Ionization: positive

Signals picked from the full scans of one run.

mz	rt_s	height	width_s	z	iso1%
550.504	837	1.6e1	3	-	-
468.463	838	1.6e1	5	-	-
142.985	838	1.5e1	4	-	-
562.535	838	1.4e1	4	-	-
110.018	838	3.0e1	6	-	-
619.423	838	1.4e1	6	-	-
183.970	839	1.6e1	4	-	-
186.980	839	3.4e1	9	-	-
115.967	839	3.2e1	9	-	-
539.548	839	1.9e1	4	-	-
126.970	839	7.1e0	5	-	-
580.583	840	1.7e1	4	-	-
538.531	840	1.5e1	4	-	-
111.524	840	5.8e1	5	-	-
144.980	840	1.5e1	5	-	-
243.893	841	3.9e1	6	-	-
443.325	841	1.7e1	3	-	-
608.569	841	1.3e1	4	-	-
182.968	841	8.0e1	12	-	-
531.258	841	2.1e1	5	-	-
473.280	842	2.7e1	5	-	-
115.964	842	2.7e1	8	-	-
552.571	842	2.5e1	4	-	-
454.434	842	1.8e1	6	-	-
709.109	842	1.6e1	4	-	-
563.551	842	9.1e0	4	-	-
574.530	842	1.9e1	5	-	-
751.508	842	1.4e1	6	-	-
549.511	842	7.1e0	4	-	-
478.450	843	2.3e1	5	-	-
604.566	843	1.4e1	5	-	-
110.022	843	2.9e1	24	-	-
624.187	843	2.0e1	3	-	-
599.444	843	1.9e1	4	-	-
608.667	843	1.4e1	4	-	-
302.986	844	1.0e2	12	-	-
223.995	844	6.2e1	28	-	-
100.013	844	2.0e1	7	-	-
448.262	844	7.7e1	18	-	-
112.522	844	3.5e1	6	-	-
620.614	844	1.9e1	3	-	-
145.956	845	2.4e1	5	-	-
290.617	846	8.0e1	5	-	-
467.273	846	2.5e1	8	-	-
165.990	846	2.3e1	4	-	-
101.066	846	2.3e1	6	-	-
609.611	846	1.0e1	3	-	-
537.196	847	6.4e1	5	-	-
353.328	847	3.8e1	4	-	-
374.312	847	1.2e2	6	-	-
540.201	847	8.5e1	12	-	-
658.595	847	1.6e1	5	-	-
352.329	848	1.1e2	3	-	-
987.548	848	7.8e1	3	-	-
101.512	848	1.1e1	4	-	-
510.510	848	2.0e1	6	-	-
112.519	849	3.3e1	6	-	-
473.259	849	2.9e1	7	-	-
154.970	849	2.6e1	4	-	-
526.522	849	2.3e1	4	-	-
138.972	849	1.8e1	4	-	-
304.977	849	4.5e1	11	-	-
1023.461	849	2.8e1	5	-	-
582.603	849	1.7e1	5	-	-
592.579	850	2.3e1	6	-	-
620.620	850	1.8e1	4	-	-
110.018	850	2.5e1	7	-	-
113.967	850	2.0e1	4	-	-
628.566	850	1.5e1	5	-	-
527.242	851	4.9e1	5	-	-
468.465	851	2.9e1	3	-	-
566.570	851	1.8e1	8	-	-
302.990	851	9.7e1	4	-	-
987.525	851	6.7e1	5	-	-
101.072	851	2.8e1	13	-	-
196.002	851	1.3e1	4	-	-
440.412	851	9.1e0	3	-	-
625.321	852	2.6e1	3	-	-
504.449	853	2.7e1	5	-	-
600.551	853	1.9e1	5	-	-
1193.745	853	1.1e1	3	-	-
186.983	853	3.3e1	7	-	-
541.200	854	1.1e2	9	-	-
271.096	854	5.0e1	5	-	-
550.420	854	4.5e1	3	-	-
497.331	854	4.1e1	5	-	-
113.964	854	2.3e1	3	-	-
576.563	854	2.2e1	5	-	-
512.244	854	1.9e1	4	-	-
384.693	854	1.8e1	4	-	-
549.430	854	1.1e2	4	-	-
111.524	854	6.4e1	16	-	-
512.529	854	1.4e1	6	-	-
554.564	855	2.3e1	4	-	-
591.579	855	1.1e1	4	-	-
966.562	855	5.7e1	5	-	-
496.484	855	2.6e1	7	-	-
182.971	856	9.1e1	14	-	-
337.279	856	5.8e1	8	-	-
154.978	856	3.4e1	7	-	-
183.962	856	2.0e1	5	-	-
639.132	857	2.6e1	5	-	-
540.204	857	6.3e1	4	-	-
633.419	858	7.7e1	6	-	-
599.415	858	7.5e1	7	-	-
634.410	858	3.1e1	6	-	-
487.359	858	5.7e1	7	-	-
615.411	858	4.2e1	5	-	-
510.520	858	2.5e1	4	-	-
101.508	858	1.3e1	8	-	-
114.017	858	1.1e1	12	-	-
648.644	859	1.6e1	7	-	-
100.008	859	1.5e1	3	-	-
672.440	860	2.0e1	3	-	-
141.989	860	6.6e1	4	-	-
650.644	860	1.6e1	5	-	-
356.297	860	1.0e1	5	-	-
590.557	861	2.0e1	6	-	-
137.970	861	1.9e1	7	-	-
684.653	861	1.4e1	4	-	-
141.002	862	4.4e1	4	-	-
186.988	862	4.4e1	6	-	-
144.987	862	1.6e1	3	-	-
462.421	862	1.2e1	4	-	-
578.571	863	3.4e1	4	-	-
546.510	863	2.1e1	4	-	-
444.355	863	1.9e1	4	-	-
549.543	864	1.2e1	3	-	-
115.965	864	3.0e1	5	-	-
526.525	864	2.5e1	6	-	-
400.321	864	1.7e1	4	-	-
101.012	864	1.4e1	10	-	-
509.482	864	9.5e0	3	-	-
112.522	865	3.5e1	4	-	-
101.069	865	2.6e1	4	-	-
241.892	865	1.9e1	6	-	-
519.471	865	1.4e1	7	-	-
138.979	865	1.6e1	7	-	-
564.533	866	3.3e1	4	-	-
100.964	866	9.1e0	3	-	-
114.082	866	7.9e0	3	-	-
108.022	866	7.5e0	6	-	-
355.286	866	5.0e1	6	-	-
506.477	866	4.1e1	7	-	-
494.468	866	3.6e1	4	-	-
594.589	867	2.9e1	4	-	-
154.972	867	2.8e1	6	-	-
562.529	867	2.6e1	4	-	-
110.018	867	2.0e1	5	-	-
476.426	867	1.7e1	6	-	-
143.964	867	7.1e1	5	-	-
569.611	867	1.3e1	7	-	-
471.469	867	6.1e0	4	-	-
115.967	868	2.7e1	5	-	-
223.993	868	6.9e1	7	-	-
541.175	868	2.8e1	4	-	-
568.583	868	2.6e1	4	-	-
111.520	869	5.7e1	5	-	-
483.489	869	1.6e1	6	-	-
545.499	869	1.3e1	6	-	-
618.616	870	3.7e1	4	-	-
532.495	870	2.9e1	5	-	-
156.992	870	1.2e1	4	-	-
184.991	871	9.1e1	8	-	-
494.474	871	4.1e1	5	-	-
101.507	871	1.3e1	10	-	-
592.597	871	2.8e1	7	-	-
483.439	871	1.2e1	5	-	-
482.473	872	4.5e1	8	-	-
492.465	873	4.3e1	4	-	-
606.623	873	3.9e1	5	-	-
582.591	873	2.4e1	4	-	-
565.536	873	1.6e1	4	-	-
462.398	873	1.1e1	4	-	-
141.983	873	5.5e1	6	-	-
634.634	873	3.4e1	3	-	-
607.592	873	2.0e1	5	-	-
487.358	873	1.5e1	3	-	-
183.966	873	1.3e1	4	-	-
182.971	874	9.7e1	16	-	-
521.500	874	2.2e1	4	-	-
621.583	874	1.2e1	5	-	-
622.612	874	3.1e1	7	-	-
650.661	874	2.1e1	3	-	-
100.016	874	1.7e1	6	-	-
156.989	874	9.5e0	2	-	-
579.584	875	2.0e1	7	-	-
602.567	875	3.0e1	3	-	-
562.528	875	2.9e1	6	-	-
508.496	876	4.8e1	7	-	-
568.581	876	2.9e1	4	-	-
144.987	876	2.0e1	4	-	-
566.576	876	4.9e1	6	-	-
662.672	876	2.3e1	3	-	-
690.592	876	6.0e0	3	-	-
568.560	877	3.4e1	4	-	-
537.522	877	2.2e1	4	-	-
535.523	877	2.2e1	10	-	-
589.411	877	1.5e1	4	-	-
128.956	877	8.1e0	5	-	-
